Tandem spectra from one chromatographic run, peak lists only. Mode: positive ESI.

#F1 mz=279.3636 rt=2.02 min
**above 60% of base peak** 219.1393, 149.1101
**25-60%** 205.1815
**5-25%** 261.2108, 201.1246
**below 5%** 223.1504

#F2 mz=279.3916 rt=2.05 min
**above 60% of base peak** 205.1071, 149.1343
**25-60%** 219.1199
**5-25%** 261.0921, 201.0626
**below 5%** 257.0234, 220.0229, 201.2140, 191.0851

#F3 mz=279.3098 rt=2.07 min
**above 60% of base peak** 149.1139
**25-60%** 219.1147, 205.1453
**5-25%** 201.1250
**below 5%** 223.1793, 202.1481, 165.1169

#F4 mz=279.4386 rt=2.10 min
**above 60% of base peak** 219.1165, 205.1392, 149.0932
**5-25%** 261.1912, 201.1484
**below 5%** 243.2108, 237.9607, 190.7746

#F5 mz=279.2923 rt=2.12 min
**above 60% of base peak** 149.1332
**25-60%** 219.1173, 205.1459
**below 5%** 243.1796, 237.1947, 201.1053, 191.1029

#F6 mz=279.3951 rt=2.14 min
**above 60% of base peak** 149.1215
**25-60%** 219.1399, 205.1437
**5-25%** 204.8376, 201.1224
**below 5%** 223.1095, 147.1171

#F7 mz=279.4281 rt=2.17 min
**above 60% of base peak** 219.1022, 149.1642
**25-60%** 205.1328
**5-25%** 201.1308
**below 5%** 199.2419, 173.1172, 167.2044

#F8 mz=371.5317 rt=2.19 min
**above 60% of base peak** 129.1634
**25-60%** 147.1664, 111.1491
**5-25%** 355.1854, 259.2582, 241.2215
**below 5%** 297.1169, 246.1794, 223.1912, 183.0856

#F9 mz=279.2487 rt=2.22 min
**above 60% of base peak** 149.1337
**25-60%** 219.1051, 205.1363
**5-25%** 223.1779, 201.0507
**below 5%** 190.8667, 190.2108, 167.0819, 133.1169

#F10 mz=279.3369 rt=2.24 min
**above 60% of base peak** 219.1231, 149.1083
**25-60%** 205.1465
**5-25%** 204.8367, 201.1290
**below 5%** 243.1523, 223.0803

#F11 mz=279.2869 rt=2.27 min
**above 60% of base peak** 219.1580, 149.1296
**25-60%** 205.1331
**5-25%** 201.0814
**below 5%** 261.1376, 191.2121

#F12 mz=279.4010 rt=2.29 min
**above 60% of base peak** 149.1337
**25-60%** 219.1701, 205.1364
**5-25%** 201.1187
**below 5%** 243.2287, 223.2731, 221.1170, 191.0886

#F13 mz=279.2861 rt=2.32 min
**above 60% of base peak** 219.1564, 205.1308, 149.1292
**5-25%** 261.2433, 223.2558, 215.1770, 201.1171, 191.1296
**below 5%** 269.1797, 260.2734, 259.8046

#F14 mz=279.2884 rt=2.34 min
**above 60% of base peak** 149.1478
**25-60%** 219.1209, 205.1119
**5-25%** 201.1372

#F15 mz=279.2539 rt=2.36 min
**above 60% of base peak** 219.0926, 149.1178
**25-60%** 205.1207
**5-25%** 259.8703, 201.1102
**below 5%** 263.2732, 243.2105, 223.1815, 191.2106

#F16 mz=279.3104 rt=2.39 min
**above 60% of base peak** 205.1217, 149.1411
**25-60%** 219.1307
**5-25%** 221.0544, 201.0381, 191.1765
**below 5%** 261.1484, 167.1480

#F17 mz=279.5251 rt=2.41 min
**above 60% of base peak** 219.1392, 149.1104
**25-60%** 205.1286
**5-25%** 201.1049
**below 5%** 237.0233, 206.2109, 204.2247, 191.2395, 189.1513, 168.0857, 150.0240

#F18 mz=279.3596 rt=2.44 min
**above 60% of base peak** 149.1400
**25-60%** 219.1605, 205.1145
**5-25%** 223.1175, 201.1485
**below 5%** 243.0862, 168.1805

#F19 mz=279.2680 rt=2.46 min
**above 60% of base peak** 149.1252
**25-60%** 219.0947, 205.1374
**5-25%** 223.1752, 204.8274, 201.0766, 167.1005
**below 5%** 261.1169

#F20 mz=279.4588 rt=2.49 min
**above 60% of base peak** 219.1109, 149.1457
**25-60%** 205.0991
**5-25%** 261.2897, 201.0965
**below 5%** 254.9917, 191.0872

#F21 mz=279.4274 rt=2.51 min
**above 60% of base peak** 219.1320, 149.1137
**25-60%** 205.1731
**5-25%** 223.1950, 201.1239, 167.1196
**below 5%** 204.2431, 191.1575

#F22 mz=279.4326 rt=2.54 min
**above 60% of base peak** 219.1189, 205.1391, 149.1163
**5-25%** 201.1402, 173.0858
**below 5%** 262.1167, 223.0873, 190.0857

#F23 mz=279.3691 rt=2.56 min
**above 60% of base peak** 219.1397, 149.1303
**25-60%** 205.1488
**5-25%** 201.1415
**below 5%** 225.1170, 203.8993, 191.1969

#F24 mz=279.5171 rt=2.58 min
**above 60% of base peak** 219.1517, 205.1198, 149.0997
**5-25%** 201.1291
**below 5%** 223.1375, 167.1169, 150.1589

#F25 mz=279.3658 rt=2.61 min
**above 60% of base peak** 219.1197, 205.1532, 149.1268
**5-25%** 201.0698
**below 5%** 263.1794, 261.2419, 223.1749, 222.0545, 204.1794

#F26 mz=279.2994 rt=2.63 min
**above 60% of base peak** 149.1362
**25-60%** 219.1328, 205.1314
**below 5%** 261.2800, 223.2130, 204.1796, 201.0624, 191.0004

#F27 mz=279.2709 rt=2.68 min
**above 60% of base peak** 149.1185
**25-60%** 219.1226, 205.1461
**5-25%** 201.1006
**below 5%** 261.2650, 256.0234, 223.1704, 191.1476

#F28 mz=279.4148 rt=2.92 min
**above 60% of base peak** 149.1442
**25-60%** 219.1446, 205.1656
**5-25%** 201.1196

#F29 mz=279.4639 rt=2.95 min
**above 60% of base peak** 219.1334, 149.1204
**25-60%** 205.1508
**5-25%** 201.1282
**below 5%** 262.1169, 223.0815, 204.0570, 191.0922, 167.1793

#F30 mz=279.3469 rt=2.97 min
**above 60% of base peak** 219.1204, 149.1214
**25-60%** 205.1298
**5-25%** 201.1267
**below 5%** 242.9440, 223.1505, 167.1483

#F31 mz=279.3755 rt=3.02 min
**above 60% of base peak** 219.1304, 149.1195
**25-60%** 205.1450
**below 5%** 261.1891, 243.0299, 201.1666, 191.0968, 187.1481, 177.1761, 173.0677

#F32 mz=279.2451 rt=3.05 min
**above 60% of base peak** 219.1125, 149.1349
**25-60%** 205.1476
**below 5%** 250.9606, 233.2421, 223.1468, 222.1483, 201.1398, 173.2088

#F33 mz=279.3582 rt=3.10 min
**above 60% of base peak** 219.1228, 149.1191
**25-60%** 205.0719
**5-25%** 201.0364
**below 5%** 223.2354, 167.1169

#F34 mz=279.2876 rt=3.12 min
**above 60% of base peak** 219.1420, 149.1422
**25-60%** 205.0926
**5-25%** 201.1306
**below 5%** 261.2368, 223.1935

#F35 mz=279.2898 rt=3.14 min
**above 60% of base peak** 149.1052
**25-60%** 219.1129, 205.0999
**5-25%** 223.0587, 201.1578
**below 5%** 263.2420, 244.1480

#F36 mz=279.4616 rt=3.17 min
**above 60% of base peak** 219.1117, 149.1243
**25-60%** 205.1126
**5-25%** 201.1057, 191.0941
**below 5%** 223.1109, 175.0542, 149.9922

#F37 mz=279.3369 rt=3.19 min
**above 60% of base peak** 149.1374
**25-60%** 219.1066, 205.1496
**5-25%** 223.1144, 201.1076
**below 5%** 239.0858, 233.2580, 177.1793

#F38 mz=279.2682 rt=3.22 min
**above 60% of base peak** 219.1241, 205.1566, 149.1613
**5-25%** 201.1465, 173.1172
**below 5%** 223.1169, 221.1479, 191.1194

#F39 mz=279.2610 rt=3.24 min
**above 60% of base peak** 219.1162, 149.1248
**25-60%** 205.1286
**below 5%** 249.1315, 223.2241, 201.0407

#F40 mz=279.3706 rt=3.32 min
**above 60% of base peak** 219.1429, 149.1222
**25-60%** 205.1088
**5-25%** 201.1576, 150.0544
**below 5%** 236.2110, 235.1796, 191.1499, 177.1795, 169.0858

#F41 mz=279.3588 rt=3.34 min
**above 60% of base peak** 219.1317, 149.1275
**25-60%** 205.1431
**5-25%** 201.1541
**below 5%** 260.9918, 223.2009

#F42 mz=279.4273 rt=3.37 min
**above 60% of base peak** 149.1393
**25-60%** 219.1224, 205.1456
**5-25%** 261.2497, 201.1275
**below 5%** 223.2107, 191.1608, 135.1796, 113.1172

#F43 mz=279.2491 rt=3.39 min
**above 60% of base peak** 219.1328, 149.1367
**25-60%** 205.1318
**5-25%** 201.1521
**below 5%** 261.2457, 223.0548, 215.1168, 191.0545, 177.2115, 171.1083

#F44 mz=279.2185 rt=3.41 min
**above 60% of base peak** 219.1447, 149.1151
**25-60%** 205.1291
**below 5%** 261.2426, 237.1483, 201.0302, 197.0858, 191.1989, 173.1480, 171.9925, 167.0233, 137.1793

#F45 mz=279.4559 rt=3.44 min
**above 60% of base peak** 219.1310, 205.0994, 149.1057
**5-25%** 223.2333, 201.1762
**below 5%** 243.1176, 235.2415, 189.1476

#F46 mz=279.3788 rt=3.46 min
**above 60% of base peak** 149.1159
**25-60%** 219.1328, 205.1449
**5-25%** 261.1823, 201.1226
**below 5%** 223.2817, 191.2131

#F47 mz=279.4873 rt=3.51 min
**above 60% of base peak** 219.1440, 149.1457
**25-60%** 205.0899
**5-25%** 201.0526
**below 5%** 191.1195

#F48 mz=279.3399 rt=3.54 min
**above 60% of base peak** 219.1268, 149.1334
**25-60%** 205.1252
**5-25%** 201.0901
**below 5%** 263.2107, 261.2365, 225.1482, 223.1169, 202.1483, 191.1041, 167.1028

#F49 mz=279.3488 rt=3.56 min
**above 60% of base peak** 219.1454, 149.1083
**25-60%** 205.1058
**5-25%** 201.1207
**below 5%** 261.1859, 243.1170, 167.1483

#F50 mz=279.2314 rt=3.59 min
**above 60% of base peak** 149.1282
**25-60%** 219.1015, 205.1278
**5-25%** 201.0536
**below 5%** 232.2108, 191.2108, 120.8552

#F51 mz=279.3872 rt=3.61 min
**above 60% of base peak** 219.1285, 149.1111
**25-60%** 205.1426
**5-25%** 201.0666
**below 5%** 261.2178, 243.2160, 236.1168, 223.1056

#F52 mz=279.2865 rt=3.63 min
**above 60% of base peak** 205.1429, 149.1287
**25-60%** 219.1582
**5-25%** 201.1736, 191.1691
**below 5%** 261.2185, 255.8986, 223.1855, 167.0856

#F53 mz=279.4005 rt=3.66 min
**above 60% of base peak** 149.1397
**25-60%** 219.1332, 205.1136
**5-25%** 201.1345
**below 5%** 261.2732

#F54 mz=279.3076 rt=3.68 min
**above 60% of base peak** 219.1096, 149.1142
**25-60%** 205.1267
**below 5%** 243.2870, 237.2677, 223.1857, 201.0992, 173.0857

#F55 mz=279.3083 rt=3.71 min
**above 60% of base peak** 149.1370
**25-60%** 219.1141, 205.1307
**5-25%** 204.7995, 201.1461
**below 5%** 261.2534, 246.2420, 223.2259, 221.1173, 180.0856, 163.2107, 137.1473

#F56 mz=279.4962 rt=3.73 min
**above 60% of base peak** 219.1117, 205.1975, 149.1201
**5-25%** 261.1657, 201.0701, 191.1488
**below 5%** 223.1451, 206.2103

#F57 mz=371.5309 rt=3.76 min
**above 60% of base peak** 147.1492, 111.1408
**25-60%** 259.2288, 241.1957
**5-25%** 356.2053, 355.1241, 258.9174
**below 5%** 309.3360, 269.0851, 158.1798

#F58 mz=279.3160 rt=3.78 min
**above 60% of base peak** 149.1386
**25-60%** 219.1138, 205.1080
**5-25%** 201.1195
**below 5%** 222.9605

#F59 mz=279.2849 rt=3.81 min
**above 60% of base peak** 149.1059
**25-60%** 219.1738, 205.1303
**5-25%** 223.1648, 215.1795, 201.1641
**below 5%** 261.1482, 159.1172

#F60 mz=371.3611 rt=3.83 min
**above 60% of base peak** 259.2688, 147.1713
**25-60%** 241.1709
**5-25%** 355.1680, 314.3670
**below 5%** 314.9920, 240.8676, 147.8252

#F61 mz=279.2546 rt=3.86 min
**above 60% of base peak** 149.1292
**25-60%** 219.1477, 205.1056
**5-25%** 209.2106, 201.1666

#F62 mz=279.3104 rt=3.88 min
**above 60% of base peak** 219.1422, 149.0903
**25-60%** 205.1490
**5-25%** 243.2734, 204.8427, 201.1592
**below 5%** 261.2108, 217.1174, 167.0231

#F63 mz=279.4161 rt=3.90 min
**above 60% of base peak** 219.1176, 149.1319
**25-60%** 205.1418
**5-25%** 201.1017
**below 5%** 215.1180, 191.1467

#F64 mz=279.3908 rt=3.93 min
**above 60% of base peak** 149.1118
**25-60%** 219.1175, 205.1108
**5-25%** 201.0521, 191.1278

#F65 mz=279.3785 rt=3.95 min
**above 60% of base peak** 205.1125, 149.1213
**25-60%** 219.1295
**5-25%** 223.1944
**below 5%** 201.1225

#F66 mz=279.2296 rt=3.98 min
**above 60% of base peak** 149.1258
**25-60%** 219.1118, 205.1464
**5-25%** 201.0502
**below 5%** 261.2422, 223.1079, 204.1515

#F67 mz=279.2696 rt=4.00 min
**above 60% of base peak** 149.1364
**25-60%** 219.1736, 205.1452
**5-25%** 261.1633, 223.1725, 222.1073
**below 5%** 250.8983, 243.3041, 201.1468, 159.0858

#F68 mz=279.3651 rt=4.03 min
**above 60% of base peak** 219.1047, 149.0940
**25-60%** 205.1580
**5-25%** 201.1384
**below 5%** 243.0242, 220.1481, 191.1027

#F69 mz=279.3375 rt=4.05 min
**above 60% of base peak** 149.1533
**25-60%** 219.1473, 205.1282
**5-25%** 223.1494, 201.1693
**below 5%** 191.1137

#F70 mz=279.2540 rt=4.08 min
**above 60% of base peak** 149.1496
**25-60%** 219.1537, 205.1389
**5-25%** 223.1386, 201.1679
**below 5%** 243.1172, 237.8356, 225.1797, 159.0856

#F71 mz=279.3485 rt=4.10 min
**above 60% of base peak** 219.1349, 149.1389
**25-60%** 205.1217
**5-25%** 201.1126
**below 5%** 261.1816, 191.0522

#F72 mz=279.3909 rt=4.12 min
**above 60% of base peak** 149.0981
**25-60%** 219.1188, 205.1179
**5-25%** 201.1882
**below 5%** 261.1481, 223.1460, 221.0234, 204.1480, 176.0859

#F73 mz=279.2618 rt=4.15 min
**above 60% of base peak** 149.1097
**25-60%** 219.1133, 205.1484
**below 5%** 260.1170, 236.2730, 223.1292, 200.9901, 167.0081, 150.0231

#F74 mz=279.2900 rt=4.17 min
**above 60% of base peak** 149.1154
**25-60%** 219.1763, 205.1239
**5-25%** 200.9951
**below 5%** 191.0617, 187.1805, 137.1480

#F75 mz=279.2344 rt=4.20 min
**above 60% of base peak** 149.1041
**25-60%** 219.1313, 205.0983
**5-25%** 261.2620, 201.1724
**below 5%** 260.1485

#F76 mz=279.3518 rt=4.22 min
**above 60% of base peak** 149.0814
**25-60%** 219.1064, 205.0865
**5-25%** 201.1570
**below 5%** 255.9296, 223.0960

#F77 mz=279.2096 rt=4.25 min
**above 60% of base peak** 219.1368, 149.0774
**5-25%** 205.1474, 201.1154

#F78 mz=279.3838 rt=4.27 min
**above 60% of base peak** 219.1319, 205.1535, 149.1384
**5-25%** 187.1508
**below 5%** 235.2730, 201.1174, 161.1168

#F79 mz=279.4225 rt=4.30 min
**above 60% of base peak** 219.1371, 149.1461
**25-60%** 205.1566
**5-25%** 201.1435
**below 5%** 255.9605, 243.2107, 223.1716, 167.1793

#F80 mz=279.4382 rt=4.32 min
**above 60% of base peak** 219.1292, 149.1374
**25-60%** 205.1089
**5-25%** 201.1238
**below 5%** 223.2137, 181.2105

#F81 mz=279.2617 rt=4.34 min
**above 60% of base peak** 219.0906, 149.1263
**25-60%** 205.1057
**5-25%** 201.0931
**below 5%** 260.2668, 237.9297, 217.0856, 191.1971, 120.9296

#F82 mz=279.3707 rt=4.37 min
**above 60% of base peak** 219.1291, 149.1335
**25-60%** 205.1392
**5-25%** 201.1435
**below 5%** 233.1724, 191.1107, 167.1459

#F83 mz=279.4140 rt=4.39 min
**above 60% of base peak** 149.1128
**25-60%** 219.1246, 205.1492
**5-25%** 261.1932, 243.1428, 223.2137, 201.0786
**below 5%** 247.2735, 233.2154, 191.9917, 191.1276, 183.2109

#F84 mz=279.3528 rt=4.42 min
**above 60% of base peak** 219.1362, 149.1235
**25-60%** 205.1373
**5-25%** 201.0861
**below 5%** 243.2731

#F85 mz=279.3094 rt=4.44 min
**above 60% of base peak** 219.1144, 149.1331
**25-60%** 205.1066
**5-25%** 233.1689, 201.1135, 191.1627
**below 5%** 243.1904, 232.1606, 231.1622, 203.2107, 168.0544

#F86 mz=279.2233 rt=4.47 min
**above 60% of base peak** 219.1706, 149.1218
**25-60%** 205.0807
**5-25%** 260.2491, 232.2096, 223.1837, 201.0561
**below 5%** 236.2111, 221.1106, 199.0542, 191.0856, 187.1171, 167.1169

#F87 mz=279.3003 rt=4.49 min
**above 60% of base peak** 149.1202
**25-60%** 219.1019, 205.1710
**5-25%** 261.0544, 232.2901, 201.1781, 167.1777
**below 5%** 242.1479, 233.2416, 231.0858, 223.1997, 215.2103, 204.2213, 179.1168

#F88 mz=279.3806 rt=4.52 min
**above 60% of base peak** 219.1239, 205.1509, 149.1090
**5-25%** 243.0394, 201.1667
**below 5%** 261.1934, 223.2175, 206.0233, 191.1350

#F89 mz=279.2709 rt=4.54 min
**above 60% of base peak** 219.1593, 149.1174
**25-60%** 205.1252
**5-25%** 261.1696, 232.1651, 201.2065
**below 5%** 243.0543, 233.2110, 231.2417, 223.1402, 204.1472

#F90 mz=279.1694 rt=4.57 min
**above 60% of base peak** 219.1095, 149.1133
**25-60%** 205.1460
**5-25%** 232.1330, 204.8340, 201.1198, 191.1134
**below 5%** 261.1010, 247.1795, 223.2594, 215.0557, 167.1398

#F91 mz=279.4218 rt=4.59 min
**above 60% of base peak** 219.1203, 205.1055, 149.1323
**5-25%** 261.1827, 223.1684, 201.0887
**below 5%** 177.2103

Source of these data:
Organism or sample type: Chlosyne lacinia
Preparation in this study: Freeze-dried samples extracted with MeOH:H2O 7:3 with hydrocortisone internal standard; C18 column, water/acetonitrile with 0.1% formic acid gradient; Bruker amaZon SL ion trap, positive mode.
Extract: methanol:water 7:3
Method: positive mode, ion trap
Dataset: C.lacinia e T. diversifolia
Accession: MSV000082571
